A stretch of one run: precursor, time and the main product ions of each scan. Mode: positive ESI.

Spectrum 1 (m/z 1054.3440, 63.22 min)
strong (>30%): 977.300
medium (5-30%): 237.089 428.178 755.517 823.893 978.339 993.977 1023.148 1036.043 1036.722 1037.584
weak (<5%): 503.000 609.448 975.899

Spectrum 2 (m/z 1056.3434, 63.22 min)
strong (>30%): 979.298
medium (5-30%): 356.046 589.694 691.919 743.721 747.738 847.043 880.128 905.078 942.054 952.017 1013.226 1037.929 1039.304

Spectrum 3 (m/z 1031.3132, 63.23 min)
strong (>30%): 237.078 238.078 239.074
medium (5-30%): 240.075
weak (<5%): 163.060 223.063 224.062 241.070 311.099 312.097 313.095

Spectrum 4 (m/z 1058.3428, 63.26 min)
strong (>30%): 981.314
medium (5-30%): 340.890 494.367 651.692 706.938 729.327 837.778 935.618 965.551 979.893 999.790 1030.986 1040.249 1041.128

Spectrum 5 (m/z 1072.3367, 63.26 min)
strong (>30%): 355.262 357.125 371.015 372.216 430.129 446.036 747.705 831.887 949.315 987.814 1023.477 1027.016 1036.455 1054.950

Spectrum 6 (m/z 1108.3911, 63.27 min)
strong (>30%): 548.510 809.787 823.635 841.591 1050.408 1065.924 1076.956 1078.885 1091.198 1092.200
medium (5-30%): 749.618 779.710 856.968 1052.018

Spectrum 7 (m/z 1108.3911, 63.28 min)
strong (>30%): 835.622 836.755 1090.056 1091.080
medium (5-30%): 430.337 849.611 925.979 980.026 1011.038 1037.213 1048.015 1050.070 1063.145 1076.838

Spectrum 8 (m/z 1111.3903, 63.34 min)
strong (>30%): 980.116 1043.066 1048.060 1065.920 1068.882 1093.251 1094.116
medium (5-30%): 715.873 818.771 839.054 965.873 1051.322 1082.212 1094.854

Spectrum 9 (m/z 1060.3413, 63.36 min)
strong (>30%): 983.390 1042.008
medium (5-30%): 461.817 633.584 714.591 782.572 897.839 914.685 928.700 984.084 1000.079 1000.943 1028.944 1042.972

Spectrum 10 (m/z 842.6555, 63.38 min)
strong (>30%): 183.967
medium (5-30%): 657.640 757.706 782.757 824.784
weak (<5%): 184.826 783.742 784.669

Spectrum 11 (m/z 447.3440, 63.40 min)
strong (>30%): 141.072 289.075 307.180
medium (5-30%): 85.112 99.091 431.061
weak (<5%): 148.987

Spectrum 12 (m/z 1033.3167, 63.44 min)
strong (>30%): 984.231 1033.329
weak (<5%): 239.001 985.152

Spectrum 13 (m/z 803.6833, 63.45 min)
strong (>30%): 184.035 662.691
medium (5-30%): 185.021 185.994 679.759 744.721 759.594 760.637 784.761 785.877
weak (<5%): 661.595

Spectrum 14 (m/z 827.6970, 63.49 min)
strong (>30%): 183.995
medium (5-30%): 571.555 599.570 686.688 767.656 768.682 809.771
weak (<5%): 685.707 766.528 783.667

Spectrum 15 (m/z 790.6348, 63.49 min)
strong (>30%): 184.005 606.593
medium (5-30%): 185.006 650.585
weak (<5%): 666.761 667.733 748.664 773.671

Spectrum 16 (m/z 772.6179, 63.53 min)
strong (>30%): 184.015 631.691 712.660 713.608 754.534
medium (5-30%): 197.071 367.391 378.296 390.310 392.302 395.361 406.343 727.705 729.543

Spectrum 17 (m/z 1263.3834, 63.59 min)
strong (>30%): 281.130 341.069 355.158 504.288 1187.407
medium (5-30%): 283.176 357.181 369.249 505.344 609.539 923.058 1186.079 1201.397 1202.530

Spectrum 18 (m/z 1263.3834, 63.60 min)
strong (>30%): 281.138 340.774 341.811 355.150 429.187 445.259 503.113 504.194 955.922 1186.009 1199.732 1200.480
medium (5-30%): 430.137 1189.905

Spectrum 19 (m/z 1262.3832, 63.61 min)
strong (>30%): 281.064 340.998 355.112 429.137 503.070
medium (5-30%): 324.890 445.283 505.092 519.042 1005.348 1169.520 1185.417 1199.540 1202.439

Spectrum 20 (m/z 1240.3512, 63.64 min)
strong (>30%): 925.759 1191.114

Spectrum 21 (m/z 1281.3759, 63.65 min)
strong (>30%): 654.494 697.437 715.495 815.572 834.972 943.312 958.229 1000.991 1001.603 1037.819 1040.990 1086.238 1100.505 1222.251

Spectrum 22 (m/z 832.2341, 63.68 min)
strong (>30%): 149.044 221.083 281.050 299.060 355.068
medium (5-30%): 167.054 225.042 239.094 285.008 341.016 344.975 359.027 400.983 415.035

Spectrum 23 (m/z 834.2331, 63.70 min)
strong (>30%): 149.044 221.083 281.050 285.008 299.060 355.068 356.069 357.066
medium (5-30%): 184.072 225.041 239.093 300.060 301.057 359.027

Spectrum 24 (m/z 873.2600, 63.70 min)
strong (>30%): 599.624 813.625 814.729 855.722
medium (5-30%): 183.997 543.329 687.712 689.708 731.708 732.633 827.733 829.642 830.694 854.751

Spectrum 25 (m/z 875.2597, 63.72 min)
strong (>30%): 733.695 734.719 831.672 832.644
medium (5-30%): 600.383 601.586 751.776 815.722 857.010 857.905
weak (<5%): 689.719 811.768 814.860

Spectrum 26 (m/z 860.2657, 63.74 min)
strong (>30%): 355.056 674.671 675.614 772.644 773.648 799.818 800.755 801.674 803.296 841.848
medium (5-30%): 208.039 815.156 816.845 842.825

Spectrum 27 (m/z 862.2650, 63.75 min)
strong (>30%): 802.787 803.645
medium (5-30%): 207.981 357.160 655.531 676.856 677.738 679.707 774.835 775.623 802.086 816.922 843.913 844.904

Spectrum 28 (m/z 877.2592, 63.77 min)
strong (>30%): 735.729 736.685 833.730
medium (5-30%): 184.113 602.528 603.770 734.965 813.888 818.755 832.954 834.704 841.821 858.860 859.803

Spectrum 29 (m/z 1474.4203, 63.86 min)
strong (>30%): 873.529 875.506
medium (5-30%): 599.626 600.708 601.598
weak (<5%): 901.683

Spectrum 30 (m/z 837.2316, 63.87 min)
strong (>30%): 357.067 777.673 778.686
medium (5-30%): 281.075 283.091 355.070 356.087 358.077 359.074 506.118 507.130 651.689 652.637 776.597

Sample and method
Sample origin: Mus musculus
MS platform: LTQ Orbitrap Velos Pro
Method: lipidomics LC-MS/MS positive mode, LTQ Orbitrap Velos Pro
Time: 7 days
Material: lung
Project: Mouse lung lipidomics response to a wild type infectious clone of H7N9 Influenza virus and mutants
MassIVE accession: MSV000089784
